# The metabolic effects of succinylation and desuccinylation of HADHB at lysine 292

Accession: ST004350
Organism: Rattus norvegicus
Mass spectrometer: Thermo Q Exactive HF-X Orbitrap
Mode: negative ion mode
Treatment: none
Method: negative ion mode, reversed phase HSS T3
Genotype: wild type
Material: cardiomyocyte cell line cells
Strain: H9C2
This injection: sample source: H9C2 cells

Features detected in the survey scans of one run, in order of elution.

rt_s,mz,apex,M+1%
433,394.9231,5.1e5,-
433,251.1283,4.3e5,-
433,543.2964,4.0e6,33
434,400.9131,5.0e5,-
434,275.2196,4.5e5,-
435,421.2249,1.7e6,31
435,579.2547,1.4e6,-
435,214.1901,1.3e6,-
435,307.1936,8.7e5,-
435,581.2519,5.7e5,-
436,572.4815,4.9e6,40
436,294.1826,2.9e6,-
436,301.0160,1.9e6,28
436,599.4972,1.1e6,32
436,617.0990,4.2e5,-
437,397.2256,1.9e6,-
437,417.1707,1.8e6,-
437,381.1960,1.8e6,-
437,525.0516,1.7e6,39
437,356.2819,1.3e6,-
437,313.2749,1.0e6,-
437,267.1954,8.8e5,-
437,461.2885,8.8e5,-
437,434.8745,5.9e5,-
437,369.3014,5.3e5,-
437,387.0023,5.0e5,-
437,601.0448,4.5e5,-
437,490.2810,4.4e5,-
437,396.9203,1.0e6,-
437,398.9182,9.3e5,-
437,363.1842,7.6e5,-
437,432.8768,6.7e5,-
437,430.8818,6.4e5,-
437,818.5821,5.2e5,-
437,411.1504,4.6e5,-
437,362.9594,4.6e5,-
437,418.9685,4.4e5,-
438,596.5230,1.6e6,41
438,400.2505,6.9e5,-
438,323.2948,6.7e5,-
438,401.0184,4.7e5,-
439,145.0505,5.1e6,-
439,131.0351,3.3e6,-
439,313.2371,1.9e6,-
439,157.0509,1.8e6,-
439,171.0664,1.4e6,-
439,420.9650,9.7e5,-
439,159.0666,8.1e5,-
439,412.9319,7.5e5,-
439,441.2541,5.5e5,-
439,387.2750,5.1e5,-
439,456.9219,5.0e5,-
439,414.9293,4.9e5,-
439,344.2259,4.2e5,-
440,225.0070,4.5e6,-
440,311.2936,3.9e6,24
440,448.0618,2.4e6,-
440,449.0610,1.9e6,35
440,277.1816,1.7e6,-
440,369.1404,1.6e6,-
440,409.3112,1.4e6,36
440,327.2533,1.3e6,-
440,507.0821,9.7e5,53
440,483.0395,9.2e5,-
440,536.5046,9.1e5,35
440,226.0069,8.8e5,-
440,147.0838,8.7e5,-
440,410.9352,8.6e5,-
440,295.1302,8.4e5,-
440,371.2377,8.3e5,-
440,187.0964,7.5e5,-
440,434.9784,7.3e5,-
440,485.0371,5.1e5,-
440,278.1678,4.7e5,-
440,312.2532,1.8e6,-
440,339.2881,1.5e6,-
440,669.1712,6.5e5,-
440,282.1900,6.4e5,-
440,443.2465,5.7e5,-
440,227.0044,5.0e5,-
441,277.2163,4.7e6,20
441,314.2151,4.0e6,20
441,251.2006,1.6e6,-
441,556.3767,1.6e6,32
441,337.1504,6.3e5,-
441,249.1327,6.0e5,-
441,458.9138,4.3e5,-
442,335.1901,2.4e6,17
442,149.0087,1.9e6,-
442,225.0616,1.2e6,-
442,325.2733,1.1e6,-
442,393.3359,5.6e5,-
442,444.8968,5.0e5,-
442,446.8931,4.6e5,-
442,382.2962,4.3e5,-
443,358.2972,2.5e6,-
443,171.1015,1.9e6,-
443,497.0895,1.5e6,-
443,467.2134,8.1e5,-
443,157.1219,7.5e5,-
443,764.5304,4.3e5,-
443,334.2500,2.5e6,-
443,285.2425,2.3e6,-
443,666.0602,1.5e6,41
443,353.1724,1.4e6,-
443,336.2493,9.8e5,-
443,439.2600,9.1e5,34
443,376.2510,7.2e5,-
443,392.9882,4.2e5,-
444,413.2912,5.3e5,-
444,390.9899,5.3e5,-
445,145.0510,5.6e6,-
445,83.0241,5.0e6,-
445,388.2520,3.8e6,20
445,131.0351,3.1e6,-
445,92.0242,1.8e6,-
445,653.3011,1.6e6,34
445,157.0507,1.6e6,-
445,505.3103,1.5e6,-
445,335.1695,1.4e6,-
445,289.2353,1.3e6,-
445,171.0664,1.3e6,-
445,424.9531,8.0e5,-
445,367.2304,7.6e5,-
445,338.2707,7.5e5,-
445,546.4186,6.1e5,-
445,437.2625,6.0e5,-
445,225.2211,5.2e5,-
446,340.2027,3.9e6,-
446,337.2051,3.5e6,-
446,771.5229,2.0e6,-
446,459.4325,1.6e6,-
446,349.2052,1.1e6,-
446,480.3099,9.1e5,-
446,585.0156,8.1e5,57
446,255.1968,7.0e5,-
446,460.9097,6.4e5,-
446,433.2145,6.3e5,-
446,333.2124,5.6e5,-
446,361.2051,5.2e5,-
446,351.1647,4.4e6,20
446,436.9716,3.2e6,-
446,378.2130,2.7e6,23
446,281.2107,1.9e6,-
446,381.2303,1.4e6,-
446,635.2048,1.3e6,-
446,631.2111,1.1e6,-
446,597.2509,1.0e6,-
446,426.9477,7.8e5,-
446,797.5367,6.9e5,-
446,341.1963,6.1e5,-
446,637.2021,5.4e5,-
446,675.0724,4.3e5,-
446,287.2223,4.1e5,-
447,438.9684,5.9e6,17
447,442.9591,3.2e6,-
447,633.2075,1.7e6,-
447,216.2015,1.6e6,-
447,505.1696,1.4e6,-
447,280.8134,1.3e6,-
447,599.2471,1.3e6,-
447,487.1577,9.6e5,31
447,601.2430,7.3e5,-
447,278.8163,7.1e5,-
447,446.3761,6.8e5,-
447,501.9433,4.6e5,-
447,469.9798,4.4e5,-
448,309.2430,2.0e6,-
448,381.3237,1.0e6,-
448,465.9796,9.9e5,-
448,467.9800,9.1e5,-
448,265.2531,8.7e5,-
448,448.9952,7.9e5,-
448,282.8096,7.6e5,-
448,450.9938,7.3e5,-
448,402.9850,6.7e5,-
448,463.9856,5.0e5,-
448,494.9729,4.9e5,-
448,790.5478,4.8e5,-
448,743.1906,4.7e5,-
448,500.9657,4.4e5,-
449,463.0111,5.9e6,14
449,461.0123,3.2e6,19
449,384.3122,1.5e6,-
449,385.2522,1.2e6,-
449,360.2675,1.2e6,-
449,647.1072,1.0e6,-
449,415.0337,6.5e5,-
449,357.0122,6.2e5,-
449,237.1308,5.1e5,-
449,601.0448,5.0e5,-
449,357.0770,4.5e5,-
449,467.0055,2.4e6,-
449,498.9690,1.1e6,-
449,377.1812,9.5e5,-
449,432.0254,8.8e5,-
449,496.9707,8.1e5,-
449,400.9930,5.8e5,-
449,285.1886,5.5e5,-
449,478.9183,5.2e5,-
449,506.1707,5.0e5,-
449,282.9939,4.9e5,-
449,93.0000,4.3e5,-
450,427.0522,4.6e6,16
450,297.0471,3.2e6,-
450,313.0791,2.9e6,-
450,358.2424,2.8e6,24
450,437.2907,2.0e6,-
450,433.0460,1.6e6,-
450,321.2079,1.5e6,-
450,91.0208,9.9e5,-
450,297.2789,9.3e5,-
450,296.2056,9.3e5,-
450,298.0468,8.7e5,-
450,371.0651,8.4e5,-
450,649.1080,7.4e5,-
450,314.0778,7.1e5,-
450,434.0195,6.9e5,-
450,623.2500,6.4e5,-
450,439.3036,6.4e5,-
450,369.0273,5.5e5,-
450,650.1037,5.5e5,-
450,381.1951,4.8e5,-
450,315.0755,4.4e5,-
450,659.2112,4.2e5,-
451,474.9264,1.7e6,-
451,389.2181,4.3e5,-
452,405.0089,5.8e6,17
452,403.0105,3.2e6,17
452,409.0006,2.3e6,18
452,476.9211,1.1e6,-
452,443.2231,9.5e5,-
452,470.9295,6.7e5,-
452,356.2262,6.6e5,-
452,425.2576,6.3e5,-
452,437.9722,5.9e5,-
452,265.2163,5.8e5,-
452,443.9642,5.7e5,-
452,363.1838,5.0e5,-
452,472.9277,1.5e6,20
452,394.1907,1.4e6,19
452,393.2137,1.2e6,29
452,355.2845,1.1e6,-
452,444.9566,1.1e6,-
452,311.2940,5.7e5,-
452,409.2032,5.5e5,-
453,353.1992,2.4e6,22
453,372.2554,7.3e5,-
453,229.2028,6.0e5,-
454,83.0239,2.7e6,-
454,347.2244,1.8e6,-
455,363.2220,2.9e6,22
455,291.2318,1.9e6,-
455,683.2335,1.4e6,-
455,649.2689,1.2e6,-
455,325.2381,7.8e5,-
455,384.2576,7.5e5,-
455,431.0974,5.2e5,-
455,469.0003,4.9e5,-
455,372.2214,4.7e5,-
455,454.9780,7.1e5,-
455,450.9887,5.2e5,-
456,361.2420,1.4e6,-
456,406.2745,9.4e5,-
456,456.9764,5.4e5,-
456,488.9399,4.8e5,-
456,736.1397,4.3e5,-
456,486.9436,4.0e5,-
457,609.5090,1.7e6,44
457,771.5122,1.6e6,-
457,285.2424,1.5e6,-
457,397.2244,8.3e5,-
457,792.5561,5.4e5,-
457,427.2988,5.0e5,-
457,384.2918,4.6e5,-
458,295.2278,4.9e6,21
458,571.4928,3.9e6,34
458,84.0080,3.7e6,-
458,559.4900,3.0e6,34
458,766.5420,1.3e6,-
458,447.3344,9.6e5,-
458,344.2434,8.7e5,32
458,726.5446,8.3e5,-
458,790.5362,6.8e5,-
458,760.5301,6.7e5,-
458,251.2370,5.8e5,-
458,593.3058,4.8e5,-
458,476.3040,4.8e5,-
458,791.4793,4.1e5,-
458,131.0351,3.1e6,-
458,96.9588,1.2e6,-
458,557.4775,8.1e5,56
458,392.1925,7.8e5,-
458,721.5018,7.3e5,-
458,93.0081,6.4e5,-
458,158.0459,5.3e5,-
458,743.4843,5.2e5,-
458,734.5129,5.2e5,-
458,778.5756,4.3e5,-
459,145.0504,4.3e6,-
459,311.2583,2.9e6,22
459,428.2809,1.5e6,-
459,157.0511,1.3e6,-
459,172.0618,1.2e6,-
459,133.0507,1.2e6,-
459,186.0772,1.1e6,-
459,171.0665,8.8e5,-
459,134.0347,8.7e5,-
459,205.0726,7.3e5,-
459,109.0395,6.8e5,-
459,124.0505,5.8e5,-
459,198.0782,5.3e5,-
460,83.0240,5.1e6,-
460,323.2579,4.2e6,22
460,279.2683,2.3e6,18
460,313.2753,1.5e6,24
460,92.0242,1.4e6,-
460,120.0556,1.3e6,-
460,112.0505,7.6e5,-
460,114.0550,7.5e5,-
460,171.1380,6.6e5,-
460,107.0241,6.6e5,-
460,354.3005,6.1e5,-
460,355.2629,5.9e5,-
460,94.0035,4.8e5,-
461,299.0265,5.6e6,-
461,300.0259,1.5e6,-
461,356.2268,1.4e6,23
461,421.0199,9.6e5,-
461,452.9839,8.4e5,-
461,391.2335,7.6e5,42
461,221.1027,6.0e5,-
461,522.0803,5.1e5,-
461,408.1702,4.9e5,-
461,299.2576,3.9e6,25
461,379.1981,3.0e6,23
461,399.2676,2.9e6,22
461,431.0462,2.5e6,15
461,465.0068,1.8e6,-
461,335.2258,1.6e6,22
461,411.1526,1.1e6,-
461,521.0833,9.7e5,-
461,271.2090,9.3e5,-
461,419.0201,8.2e5,-
461,301.0211,6.8e5,-
461,477.0275,5.0e5,-
461,523.0747,4.3e5,-
462,325.2733,3.1e6,25
462,415.3057,2.8e6,24
462,375.1839,1.2e6,-
462,91.0202,7.6e5,-
462,724.5294,7.0e5,-
462,417.0248,5.6e5,-
462,428.0571,4.3e5,-
463,310.2204,2.4e6,26
463,384.3120,1.9e6,-
463,341.2695,1.6e6,-
463,443.0643,8.4e5,-
463,445.0631,5.9e5,-
463,441.0683,5.5e5,-
463,371.0447,4.0e5,-
464,166.0391,1.3e6,-
464,719.1478,1.2e6,68
464,167.0369,1.0e6,-
464,250.1439,6.8e5,-
464,225.0613,6.5e5,-
464,411.3465,5.7e5,-
464,479.0245,4.5e5,-
464,130.0400,1.9e6,-
464,157.0510,1.4e6,-
464,171.0666,1.2e6,-
464,118.0396,9.4e5,-
464,159.0664,7.6e5,-
464,402.3001,6.4e5,-
464,372.2561,5.8e5,-
464,381.2473,4.5e5,-
465,335.1533,2.3e6,25
465,387.1620,2.0e6,28
465,307.1202,1.9e6,32
465,711.2887,1.2e6,-
465,687.2490,8.3e5,-
466,91.0207,4.0e6,-
466,314.0777,2.8e6,-
466,315.0741,1.6e6,25
466,93.0001,1.4e6,-
466,183.0037,1.1e6,-
466,301.0160,4.7e5,-
467,119.0337,4.7e6,-
467,90.0086,2.5e6,-
467,571.1117,1.6e6,49
467,237.0913,1.5e6,-
467,122.0348,4.9e5,-
467,85.0031,4.8e5,-
467,111.0187,4.5e5,-
467,155.0347,4.3e5,-
468,774.5345,1.8e6,-
468,481.3311,1.2e6,-
468,771.5123,1.2e6,-
468,329.2320,7.8e5,-
468,341.3078,7.6e5,-
